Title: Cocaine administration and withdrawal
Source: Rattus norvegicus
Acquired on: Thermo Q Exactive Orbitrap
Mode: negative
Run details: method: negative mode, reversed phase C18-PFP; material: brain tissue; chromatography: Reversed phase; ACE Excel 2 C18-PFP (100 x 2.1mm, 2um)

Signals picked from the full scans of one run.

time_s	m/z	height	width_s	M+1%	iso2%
169	263.1	3.3e4	2	21	-
170	359.2	1.0e4	4	-	-
170	430.2	1.0e4	2	-	-
170	865.3	8.8e3	4	-	-
170	574.2	8.2e3	2	-	-
170	229.1	7.9e3	2	-	-
170	515.2	8.5e3	4	54	-
170	794.1	6.8e3	3	-	-
171	653.2	1.2e4	2	-	-
171	979.5	8.6e3	2	-	-
171	206.0	1.2e4	2	-	-
172	168.2	8.6e3	2	-	-
172	354.2	7.5e3	3	-	-
172	300.2	6.1e3	4	-	-
172	350.1	4.5e4	2	15	16
172	465.1	3.4e4	2	38	-
172	340.2	2.0e4	2	-	-
172	267.2	1.5e4	2	-	-
172	699.0	9.1e3	3	-	-
172	263.2	8.6e3	2	-	-
172	806.8	7.6e3	1	-	-
172	829.4	6.3e3	2	-	-
172	729.3	6.2e3	9	-	-
172	906.4	1.8e4	2	-	-
172	388.1	1.7e4	2	-	-
172	456.2	1.6e4	3	46	-
172	548.3	1.4e4	1	-	-
172	332.2	1.3e4	2	-	-
172	238.1	1.2e4	2	-	-
172	550.9	1.2e4	2	-	-
172	717.1	8.8e3	6	54	-
172	658.0	8.4e3	4	-	-
172	386.1	8.3e3	2	-	-
172	981.3	7.9e3	5	-	-
172	917.4	7.5e3	2	-	-
172	522.2	7.3e3	2	-	-
172	441.2	7.3e3	2	34	-
172	279.1	7.3e3	3	-	-
172	874.9	7.3e3	3	-	-
172	972.5	6.9e3	4	54	-
